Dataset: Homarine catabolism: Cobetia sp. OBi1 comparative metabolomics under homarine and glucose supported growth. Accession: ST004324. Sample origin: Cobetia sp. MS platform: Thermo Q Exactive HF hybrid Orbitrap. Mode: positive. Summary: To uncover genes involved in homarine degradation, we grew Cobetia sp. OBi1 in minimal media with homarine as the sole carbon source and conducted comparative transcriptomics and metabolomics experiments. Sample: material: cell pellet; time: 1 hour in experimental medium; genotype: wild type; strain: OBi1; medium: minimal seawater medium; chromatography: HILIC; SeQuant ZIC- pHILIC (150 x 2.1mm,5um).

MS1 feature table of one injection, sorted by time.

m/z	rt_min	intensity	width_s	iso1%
120.091	2.49	9.0e3	14	-
108.045	2.49	8.6e3	11	-
319.055	2.49	8.4e3	21	-
156.991	2.49	7.7e3	12	-
135.102	2.49	7.7e3	7	-
170.970	2.50	1.2e4	14	-
144.081	2.50	1.1e4	52	-
78.956	2.50	1.1e4	100	-
399.972	2.50	1.0e4	100	-
135.048	2.50	1.0e4	29	-
121.076	2.50	7.8e3	12	-
120.066	2.52	1.6e4	30	-
123.081	2.52	1.3e4	4	-
156.138	2.54	1.1e4	125	-
171.186	2.54	7.7e3	19	-
150.027	2.56	9.7e3	102	-
139.050	2.57	2.1e4	83	-
210.059	2.57	1.1e4	48	-
96.045	2.59	8.1e4	56	-
128.144	2.59	1.1e4	52	-
310.045	2.59	9.8e3	40	-
182.191	2.59	9.4e3	34	-
228.233	2.59	9.2e3	75	-
117.111	2.59	8.5e3	43	-
113.046	2.61	9.1e3	16	-
166.086	2.61	8.1e3	18	-
721.507	2.61	7.9e3	35	-
161.092	2.62	3.0e4	39	-
146.060	2.62	2.3e4	18	-
189.020	2.62	1.3e4	138	-
364.233	2.62	7.7e3	11	-
123.081	2.64	1.6e4	9	-
148.073	2.64	1.4e4	17	-
91.042	2.64	1.2e4	108	-
316.321	2.64	9.0e3	9	-
336.326	2.66	1.0e4	121	-
183.149	2.66	9.6e3	101	-
475.297	2.66	7.7e3	19	-
151.092	2.67	1.1e4	19	-
183.169	2.69	7.6e3	31	-
115.069	2.71	2.1e4	20	-
122.060	2.71	1.0e4	52	-
139.988	2.71	8.3e3	4	-
154.123	2.72	1.0e4	36	-
139.075	2.72	8.3e3	43	-
392.288	2.74	8.4e3	57	-
312.910	2.74	7.6e3	22	-
287.062	2.76	1.6e4	36	-
143.082	2.76	8.4e3	25	-
186.186	2.76	8.2e3	22	-
306.191	2.76	8.1e3	8	-
476.168	2.78	1.2e4	29	-
239.176	2.78	8.8e3	22	-
123.081	2.83	1.5e4	9	-
97.040	2.84	5.2e4	27	-
167.107	2.84	9.5e3	18	-
362.217	2.84	8.6e3	19	-
117.139	2.84	8.4e3	48	-
322.848	2.84	8.1e3	10	-
207.018	2.84	8.0e3	13	-
164.136	2.84	8.0e3	5	-
120.091	2.84	7.9e3	24	-
227.103	2.86	9.0e3	47	-
139.098	2.86	8.3e3	21	-
171.186	2.89	7.7e3	21	-
123.080	2.91	1.7e4	7	-
187.144	2.91	8.5e3	19	-
840.685	2.91	7.9e3	10	-
135.048	2.93	8.9e3	10	-
123.081	2.94	1.6e4	7	-
250.094	2.94	1.1e4	45	-
170.093	2.96	5.8e4	43	-
265.080	2.96	2.2e4	34	-
153.102	2.96	7.9e3	71	-
131.075	3.00	3.6e4	17	-
443.032	3.00	8.3e3	41	-
164.107	3.00	7.7e3	11	-
127.050	3.01	4.3e4	40	-
216.066	3.01	1.7e4	22	-
520.355	3.01	1.2e4	28	-
469.938	3.01	1.0e4	25	-
350.327	3.01	7.7e3	6	-
82.066	3.03	9.8e3	12	-
249.091	3.03	8.6e3	18	-
148.097	3.06	1.4e4	24	-
166.059	3.06	1.2e4	83	-
84.045	3.06	1.0e4	40	-
309.117	3.08	1.1e4	35	-
312.229	3.08	1.1e4	26	-
306.191	3.08	7.9e3	25	-
287.105	3.10	5.8e4	35	-
123.081	3.10	1.5e4	8	-
174.185	3.10	8.9e3	67	-
318.191	3.10	8.2e3	11	-
92.071	3.10	8.1e3	14	-
231.134	3.10	7.8e3	17	-
304.176	3.10	7.7e3	18	-
291.106	3.11	1.8e4	46	-
294.164	3.11	1.7e4	52	-
400.888	3.11	1.6e4	26	-
474.894	3.11	1.0e4	87	-
244.191	3.11	9.6e3	27	-
99.100	3.11	8.8e3	105	-
175.039	3.13	4.0e4	20	-
197.104	3.13	1.0e4	27	-
364.233	3.13	9.7e3	24	-
136.112	3.15	8.3e3	25	-
362.217	3.18	8.4e3	22	-
400.244	3.20	8.6e3	21	-
424.364	3.20	7.8e3	34	-
285.099	3.22	1.8e4	36	-
123.081	3.22	1.6e4	10	-
182.191	3.22	8.2e3	14	-
334.223	3.22	7.7e3	17	-
526.432	3.22	7.6e3	21	-
233.186	3.23	1.3e4	24	-
155.063	3.23	9.4e3	11	-
219.899	3.23	8.8e3	15	-
384.359	3.23	8.5e3	47	-
290.196	3.23	7.8e3	10	-
408.369	3.23	7.6e3	13	-
189.124	3.27	1.0e4	78	-
259.075	3.30	8.8e3	25	-
303.109	3.30	8.6e3	24	-
144.928	3.32	1.1e4	66	-
239.945	3.32	8.5e3	10	-
140.082	3.33	2.1e4	35	-
150.078	3.33	1.7e4	24	-
219.098	3.35	1.4e4	16	-
121.040	3.37	1.5e4	33	-
239.149	3.37	8.6e3	57	-
663.454	3.37	8.6e3	16	-
112.062	3.38	8.8e4	17	-
96.056	3.38	3.4e4	20	-
212.074	3.38	2.3e4	9	-
150.055	3.38	1.3e4	30	-
123.081	3.38	1.3e4	5	-
85.051	3.38	1.2e4	11	-
78.956	3.38	1.1e4	53	-
122.060	3.38	1.0e4	26	-
164.107	3.38	8.0e3	47	-
105.070	3.38	7.8e3	7	-
164.136	3.38	7.8e3	53	-
120.056	3.40	8.8e4	17	-
90.111	3.40	9.4e3	20	-
721.507	3.40	7.9e3	31	-
67.030	3.40	7.5e3	13	-
125.079	3.42	3.9e4	21	-
189.095	3.42	1.1e4	22	-
123.041	3.42	8.6e3	6	-
97.085	3.43	4.2e4	35	-
168.066	3.43	2.9e4	32	-
123.081	3.43	1.5e4	4	-
172.081	3.43	1.0e4	13	-
337.047	3.43	8.1e3	8	-
108.045	3.45	8.6e3	15	-
199.049	3.45	7.6e3	32	-
118.062	3.47	1.2e4	26	-
346.223	3.47	8.8e3	9	-
152.949	3.47	7.7e3	33	-
170.100	3.48	3.1e4	35	-
154.123	3.48	9.4e3	25	-
121.076	3.48	7.8e3	12	-
154.080	3.50	5.5e4	20	-
536.166	3.50	1.2e4	99	-
173.089	3.50	1.0e4	17	-
362.218	3.50	9.1e3	12	-
101.060	3.50	8.4e3	10	-
251.985	3.50	7.9e3	22	-
114.128	3.50	7.8e3	16	-
210.059	3.52	9.0e3	20	-
350.327	3.52	7.6e3	17	-
172.091	3.54	8.1e4	18	8
124.076	3.55	1.9e4	27	-
681.484	3.55	1.2e4	43	-
117.111	3.55	8.0e3	30	-
152.071	3.57	7.4e4	15	-
117.139	3.57	9.5e3	9	-
132.965	3.57	7.9e3	67	-
443.032	3.57	7.9e3	8	-
139.087	3.57	7.7e3	12	-
143.082	3.57	7.5e3	6	-
150.128	3.57	7.5e3	24	-
173.100	3.58	5.9e4	13	-
196.108	3.58	2.1e4	28	-
627.320	3.58	9.2e3	11	-
208.133	3.58	9.1e3	32	-
185.184	3.58	8.5e3	23	-
134.060	3.60	2.3e4	14	-
174.107	3.60	1.9e4	13	-
254.115	3.60	1.3e4	29	-
82.066	3.60	1.1e4	96	-
137.059	3.60	1.0e4	21	-
174.186	3.60	8.9e3	6	-
67.042	3.60	8.9e3	42	-
227.097	3.60	8.6e3	14	-
139.095	3.60	7.9e3	21	-
253.106	3.62	2.0e4	27	-
187.080	3.62	1.0e4	34	-
663.454	3.62	7.9e3	22	-
